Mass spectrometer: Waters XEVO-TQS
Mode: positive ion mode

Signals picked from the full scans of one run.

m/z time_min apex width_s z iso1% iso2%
362.279 7.26 1.3e8 24 - - -
362.215 7.26 1.3e8 29 - - -
362.151 7.26 1.3e8 33 - - -
362.087 7.26 1.3e8 49 - - -
362.023 7.26 1.3e8 98 - - -
361.959 7.26 1.3e8 55 - - -
361.895 7.26 1.3e8 53 - - -
361.831 7.26 1.3e8 57 - - -
361.767 7.26 1.3e8 31 - - -
361.703 7.26 1.3e8 59 - - -
363.112 7.26 1.3e8 102 - - -
363.176 7.26 1.3e8 77 - - -
363.240 7.26 1.3e8 37 - - -
253.940 7.26 1.3e8 8 - - -
252.340 7.26 1.3e8 8 - - -
252.276 7.26 1.3e8 8 - - -
252.212 7.26 1.3e8 8 - - -
252.147 7.26 1.3e8 12 - - -
252.083 7.26 1.3e8 12 - - -
252.019 7.26 1.3e8 12 - - -
251.955 7.26 1.3e8 12 - - -
251.891 7.26 1.3e8 14 - - -
251.827 7.26 1.3e8 12 - - -
251.763 7.26 1.3e8 12 - - -
251.699 7.26 1.3e8 12 - - -
251.635 7.26 1.3e8 8 - - -
251.571 7.26 1.3e8 8 - - -
360.358 7.26 1.3e8 139 - - -
359.590 7.26 1.3e8 139 - - -
678.233 7.26 1.3e8 6 - - -
761.457 7.26 1.3e8 151 - - -
590.589 7.29 1.3e8 8 - - -
590.461 7.29 1.3e8 8 - - -
590.397 7.29 1.3e8 8 - - -
590.333 7.29 1.3e8 8 - - -
590.269 7.29 1.3e8 8 - - -
590.205 7.29 1.3e8 8 - - -
590.141 7.29 1.3e8 8 - - -
590.077 7.29 1.3e8 8 - - -
361.511 7.29 1.3e8 137 - - -
761.778 7.36 1.3e8 145 - - -
761.714 7.36 1.3e8 147 - - -
761.649 7.36 1.3e8 147 - - -
761.842 7.39 1.3e8 145 - - -
759.921 7.39 1.3e8 149 - - -
786.553 7.43 1.3e8 135 - - -
786.361 7.43 1.3e8 137 - - -
786.297 7.43 1.3e8 137 - - -
762.098 7.43 1.3e8 145 - - -
762.034 7.43 1.3e8 145 - - -
761.970 7.43 1.3e8 145 - - -
761.906 7.43 1.3e8 145 - - -
786.617 7.46 1.3e8 137 - - -
786.489 7.46 1.3e8 137 - - -
786.425 7.46 1.3e8 137 - - -
482.711 7.49 1.3e8 10 - - -
482.583 7.49 1.3e8 10 - - -
482.519 7.49 1.3e8 8 - - -
482.455 7.49 1.3e8 8 - - -
482.391 7.49 1.3e8 8 - - -
482.263 7.49 1.3e8 8 - - -
482.199 7.49 1.3e8 8 - - -
482.135 7.49 1.3e8 10 - - -
482.071 7.49 1.3e8 8 - - -
482.007 7.49 1.3e8 10 - - -
482.327 7.49 1.3e8 8 - - -
526.439 7.53 1.3e8 12 - - -
526.375 7.53 1.3e8 12 - - -
526.311 7.53 1.3e8 12 - - -
526.247 7.53 1.3e8 12 - - -
526.183 7.53 1.3e8 12 - - -
526.119 7.53 1.3e8 12 - - -
526.055 7.53 1.3e8 12 - - -
525.991 7.53 1.3e8 14 - - -
525.927 7.53 1.3e8 14 - - -
525.799 7.53 1.3e8 12 - - -
525.735 7.53 1.3e8 12 - - -
525.671 7.53 1.3e8 12 - - -
525.607 7.53 1.3e8 14 - - -
525.543 7.53 1.3e8 14 - - -
525.479 7.53 1.3e8 14 - - -
525.415 7.53 1.3e8 14 - - -
525.351 7.53 1.3e8 16 - - -
525.287 7.53 1.3e8 16 - - -
525.223 7.53 1.3e8 16 - - -
525.159 7.53 1.3e8 14 - - -
525.095 7.53 1.3e8 16 - - -
525.031 7.53 1.3e8 14 - - -
524.967 7.53 1.3e8 16 - - -
525.863 7.53 1.3e8 12 - - -
546.350 7.53 1.3e8 12 - - -
524.903 7.53 1.3e8 18 - - -
524.839 7.53 1.3e8 16 - - -
524.775 7.53 1.3e8 18 - - -
524.711 7.53 1.3e8 18 - - -
524.647 7.53 1.3e8 18 - - -
524.583 7.53 1.3e8 20 - - -
524.519 7.53 1.3e8 20 - - -
524.455 7.53 1.3e8 20 - - -
524.390 7.53 1.3e8 20 - - -
524.327 7.53 1.3e8 20 - - -
524.263 7.53 1.3e8 20 - - -
524.199 7.53 1.3e8 20 - - -
524.134 7.53 1.3e8 20 - - -
524.070 7.53 1.3e8 20 - - -
523.942 7.53 1.3e8 20 - - -
523.878 7.53 1.3e8 20 - - -
523.814 7.53 1.3e8 18 - - -
523.750 7.53 1.3e8 14 - - -
524.006 7.53 1.3e8 20 - - -
786.233 7.53 1.3e8 135 - - -
786.681 7.56 1.3e8 133 - - -
776.374 7.56 1.3e8 8 - - -
776.438 7.56 1.3e8 8 - - -
786.104 7.60 1.3e8 133 - - -
786.169 7.60 1.3e8 133 - - -
787.065 7.60 1.3e8 131 - - -
786.937 7.60 1.3e8 131 - - -
786.809 7.60 1.3e8 133 - - -
786.745 7.60 1.3e8 133 - - -
734.378 7.60 1.3e8 88 - - -
734.313 7.60 1.3e8 84 - - -
762.354 7.60 1.3e8 131 - - -
762.162 7.60 1.3e8 145 - - -
762.226 7.60 1.3e8 145 - - -
787.449 7.63 1.3e8 131 - - -
787.385 7.63 1.3e8 131 - - -
787.321 7.63 1.3e8 131 - - -
787.193 7.63 1.3e8 133 - - -
787.001 7.63 1.3e8 131 - - -
786.873 7.63 1.3e8 131 - - -
734.442 7.63 1.3e8 90 - - -
762.418 7.63 1.3e8 108 - - -
762.290 7.63 1.3e8 133 - - -
361.447 7.66 1.3e8 157 - - -
786.040 7.66 1.3e8 131 - - -
787.577 7.66 1.3e8 126 - - -
787.257 7.66 1.3e8 133 - - -
787.129 7.66 1.3e8 131 - - -
734.506 7.66 1.3e8 86 - - -
734.250 7.66 1.3e8 84 - - -
734.186 7.66 1.3e8 84 - - -
782.583 7.66 1.3e8 124 - - -
782.456 7.66 1.3e8 124 - - -
782.327 7.66 1.3e8 124 - - -
782.263 7.66 1.3e8 124 - - -
759.857 7.66 1.3e8 145 - - -
787.705 7.70 1.3e8 122 - - -
787.641 7.70 1.3e8 124 - - -
787.513 7.70 1.3e8 128 - - -
810.495 7.70 1.3e8 124 - - -
810.431 7.70 1.3e8 128 - - -
810.367 7.70 1.3e8 131 - - -
810.303 7.70 1.3e8 126 - - -
810.239 7.70 1.3e8 126 - - -
810.111 7.70 1.3e8 114 - - -
810.559 7.70 1.3e8 124 - - -
734.762 7.70 1.3e8 73 - - -
734.698 7.70 1.3e8 77 - - -
734.634 7.70 1.3e8 84 - - -
734.570 7.70 1.3e8 84 - - -
734.121 7.70 1.3e8 82 - - -
734.057 7.70 1.3e8 77 - - -
762.610 7.70 1.3e8 94 - - -
762.546 7.70 1.3e8 94 - - -
762.482 7.70 1.3e8 100 - - -
782.776 7.70 1.3e8 118 - - -
782.712 7.70 1.3e8 120 - - -
782.647 7.70 1.3e8 122 - - -
782.520 7.70 1.3e8 124 - - -
782.199 7.70 1.3e8 124 - - -
782.135 7.70 1.3e8 122 - - -
782.071 7.70 1.3e8 118 - - -
782.391 7.70 1.3e8 124 - - -
808.575 7.73 1.3e8 102 - - -
808.511 7.73 1.3e8 102 - - -
808.383 7.73 1.3e8 104 - - -
808.319 7.73 1.3e8 104 - - -
734.890 7.77 1.3e8 69 - - -
762.674 7.77 1.3e8 82 - - -
785.977 7.80 1.3e8 124 - - -
783.288 7.80 1.3e8 116 - - -
783.160 7.80 1.3e8 116 - - -
787.897 7.80 1.3e8 112 - - -
787.833 7.80 1.3e8 118 - - -
735.082 7.80 1.3e8 69 - - -
735.018 7.80 1.3e8 69 - - -
734.826 7.80 1.3e8 71 - - -
762.738 7.80 1.3e8 77 - - -
782.968 7.80 1.3e8 118 - - -
782.904 7.80 1.3e8 118 - - -
782.840 7.80 1.3e8 118 - - -
655.122 7.83 1.3e8 29 - - -
654.994 7.83 1.3e8 24 - - -
654.802 7.83 1.3e8 29 - - -
654.738 7.83 1.3e8 29 - - -
654.674 7.83 1.3e8 29 - - -
654.610 7.83 1.3e8 22 - - -
654.545 7.83 1.3e8 18 - - -
654.481 7.83 1.3e8 10 - - -
788.153 7.83 1.3e8 112 - - -
783.096 7.83 1.3e8 118 - - -
787.769 7.83 1.3e8 120 - - -
810.687 7.83 1.3e8 112 - - -
810.623 7.83 1.3e8 114 - - -
810.175 7.83 1.3e8 122 - - -
810.111 7.83 1.3e8 114 - - -
812.288 7.83 1.3e8 114 - - -
735.274 7.83 1.3e8 67 - - -
735.210 7.83 1.3e8 67 - - -
735.146 7.83 1.3e8 69 - - -
762.802 7.83 1.3e8 71 - - -
360.422 7.87 1.3e8 163 - - -
787.961 7.87 1.3e8 114 - - -
788.345 7.90 1.3e8 110 - - -
788.089 7.90 1.3e8 110 - - -
785.912 7.94 1.3e8 112 - - -
735.018 7.94 1.3e8 69 - - -
734.954 7.94 1.3e8 73 - - -
788.409 7.97 1.3e8 110 - - -
788.281 7.97 1.3e8 112 - - -
788.217 7.97 1.3e8 112 - - -
788.153 7.97 1.3e8 112 - - -
788.025 7.97 1.3e8 112 - - -
812.352 7.97 1.3e8 112 - - -
735.402 7.97 1.3e8 57 - - -
735.338 7.97 1.3e8 61 - - -
733.993 7.97 1.3e8 71 - - -
768.500 7.97 1.3e8 69 - - -
762.866 7.97 1.3e8 61 - - -
782.712 7.97 1.3e8 120 - - -
782.647 7.97 1.3e8 122 - - -
782.583 7.97 1.3e8 124 - - -
782.263 7.97 1.3e8 124 - - -
782.199 7.97 1.3e8 124 - - -
758.641 7.97 1.3e8 108 - - -
758.577 7.97 1.3e8 108 - - -
758.513 7.97 1.3e8 110 - - -
758.449 7.97 1.3e8 110 - - -
758.384 7.97 1.3e8 110 - - -
758.321 7.97 1.3e8 108 - - -
758.257 7.97 1.3e8 108 - - -
758.192 7.97 1.3e8 108 - - -
788.473 8.00 1.3e8 110 - - -
758.064 8.00 1.3e8 106 - - -
788.601 8.04 1.3e8 106 - - -
810.751 8.04 1.3e8 110 - - -
812.096 8.04 1.3e8 90 - - -
812.608 8.04 1.3e8 110 - - -
812.544 8.04 1.3e8 114 - - -
812.480 8.04 1.3e8 112 - - -
812.416 8.04 1.3e8 114 - - -
812.288 8.04 1.3e8 114 - - -
812.224 8.04 1.3e8 114 - - -
812.160 8.04 1.3e8 86 - - -
735.530 8.04 1.3e8 55 - - -
735.466 8.04 1.3e8 53 - - -
788.665 8.07 1.3e8 106 - - -
788.537 8.07 1.3e8 108 - - -
811.008 8.07 1.3e8 84 - - -
758.705 8.07 1.3e8 106 - - -
758.128 8.07 1.3e8 108 - - -
758.000 8.07 1.3e8 104 - - -
758.769 8.07 1.3e8 106 - - -
811.520 8.11 1.3e8 69 - - -
810.816 8.11 1.3e8 88 - - -
735.594 8.11 1.3e8 51 - - -
768.563 8.11 1.3e8 69 - - -
762.930 8.11 1.3e8 55 - - -
782.904 8.11 1.3e8 118 - - -
782.712 8.11 1.3e8 120 - - -
782.135 8.11 1.3e8 122 - - -
759.153 8.11 1.3e8 98 - - -
759.089 8.11 1.3e8 98 - - -
758.961 8.11 1.3e8 102 - - -
758.897 8.11 1.3e8 100 - - -
758.833 8.11 1.3e8 104 - - -
788.793 8.14 1.3e8 102 - - -
788.729 8.14 1.3e8 106 - - -
784.056 8.14 1.3e8 102 - - -
783.800 8.14 1.3e8 61 - - -
783.672 8.14 1.3e8 63 - - -
783.608 8.14 1.3e8 86 - - -
783.544 8.14 1.3e8 88 - - -
783.480 8.14 1.3e8 98 - - -
783.416 8.14 1.3e8 100 - - -
783.352 8.14 1.3e8 114 - - -
783.288 8.14 1.3e8 116 - - -
783.224 8.14 1.3e8 118 - - -
783.160 8.14 1.3e8 116 - - -
783.096 8.14 1.3e8 118 - - -
783.032 8.14 1.3e8 116 - - -
783.736 8.14 1.3e8 59 - - -
811.968 8.14 1.3e8 67 - - -
811.328 8.14 1.3e8 75 - - -
811.264 8.14 1.3e8 80 - - -
811.136 8.14 1.3e8 84 - - -
811.072 8.14 1.3e8 80 - - -
810.944 8.14 1.3e8 80 - - -
810.880 8.14 1.3e8 82 - - -
810.047 8.14 1.3e8 116 - - -
809.983 8.14 1.3e8 80 - - -
812.032 8.14 1.3e8 80 - - -
812.800 8.14 1.3e8 71 - - -
812.736 8.14 1.3e8 77 - - -
812.672 8.14 1.3e8 84 - - -
808.255 8.14 1.3e8 104 - - -
782.968 8.14 1.3e8 118 - - -
768.435 8.14 1.3e8 69 - - -
782.840 8.14 1.3e8 118 - - -
782.776 8.14 1.3e8 118 - - -
782.071 8.14 1.3e8 118 - - -
782.007 8.14 1.3e8 118 - - -
781.943 8.14 1.3e8 112 - - -
759.537 8.14 1.3e8 86 - - -
759.473 8.14 1.3e8 90 - - -
759.409 8.14 1.3e8 90 - - -
759.345 8.14 1.3e8 94 - - -
759.281 8.14 1.3e8 96 - - -
759.217 8.14 1.3e8 98 - - -
759.025 8.14 1.3e8 100 - - -
757.936 8.14 1.3e8 96 - - -
759.601 8.14 1.3e8 88 - - -
759.793 8.14 1.3e8 112 - - -
759.729 8.14 1.3e8 98 - - -
768.371 8.17 1.3e8 69 - - -
759.665 8.17 1.3e8 88 - - -
810.111 8.21 1.3e8 114 - - -
788.857 8.28 1.3e8 98 - - -
785.848 8.28 1.3e8 96 - - -
810.623 8.31 1.3e8 114 - - -
808.511 8.31 1.3e8 102 - - -
808.319 8.31 1.3e8 104 - - -
808.255 8.31 1.3e8 104 - - -
782.327 8.31 1.3e8 124 - - -
782.135 8.31 1.3e8 122 - - -
808.575 8.34 1.3e8 102 - - -
808.447 8.34 1.3e8 102 - - -
808.383 8.34 1.3e8 104 - - -
810.687 8.38 1.3e8 112 - - -
809.151 8.38 1.3e8 96 - - -
832.518 8.38 1.3e8 47 - - -
808.127 8.38 1.3e8 102 - - -
808.959 8.38 1.3e8 96 - - -
808.767 8.38 1.3e8 96 - - -
808.703 8.38 1.3e8 96 - - -
808.639 8.38 1.3e8 102 - - -
808.191 8.38 1.3e8 104 - - -
358.438 8.41 1.3e8 165 - - -
360.615 8.41 1.3e8 167 - - -
360.486 8.41 1.3e8 161 - - -
789.177 8.41 1.3e8 86 - - -
789.113 8.41 1.3e8 86 - - -
789.049 8.41 1.3e8 86 - - -
788.985 8.41 1.3e8 86 - - -
788.921 8.41 1.3e8 94 - - -
789.241 8.41 1.3e8 84 - - -
790.458 8.41 1.3e8 27 - - -
790.394 8.41 1.3e8 35 - - -
790.330 8.41 1.3e8 39 - - -
790.266 8.41 1.3e8 37 - - -
790.202 8.41 1.3e8 35 - - -
790.074 8.41 1.3e8 37 - - -
785.848 8.41 1.3e8 96 - - -
757.872 8.41 1.3e8 82 - - -
791.290 8.45 1.3e8 14 - - -
791.162 8.45 1.3e8 16 - - -
790.778 8.45 1.3e8 18 - - -
790.714 8.45 1.3e8 18 - - -
790.586 8.45 1.3e8 20 - - -
790.522 8.45 1.3e8 24 - - -
790.138 8.45 1.3e8 33 - - -
790.010 8.45 1.3e8 37 - - -
789.946 8.45 1.3e8 37 - - -
790.650 8.45 1.3e8 22 - - -
789.305 8.51 1.3e8 80 - - -
810.367 8.51 1.3e8 131 - - -
809.215 8.51 1.3e8 73 - - -
809.087 8.51 1.3e8 96 - - -
808.895 8.51 1.3e8 96 - - -
808.831 8.51 1.3e8 73 - - -
744.429 8.51 1.3e8 41 - - -
744.236 8.51 1.3e8 37 - - -
789.433 8.55 1.3e8 77 - - -
789.369 8.55 1.3e8 80 - - -
808.575 8.55 1.3e8 102 - - -
808.447 8.55 1.3e8 102 - - -
808.383 8.55 1.3e8 104 - - -
808.319 8.55 1.3e8 104 - - -
744.685 8.55 1.3e8 33 - - -
744.621 8.55 1.3e8 37 - - -
744.557 8.55 1.3e8 45 - - -
744.493 8.55 1.3e8 45 - - -
744.364 8.55 1.3e8 45 - - -
744.300 8.55 1.3e8 41 - - -
744.108 8.55 1.3e8 37 - - -
744.172 8.58 1.3e8 39 - - -
358.438 8.62 1.3e8 165 - - -
806.398 8.68 1.3e8 106 - - -
806.526 8.75 1.3e8 106 - - -
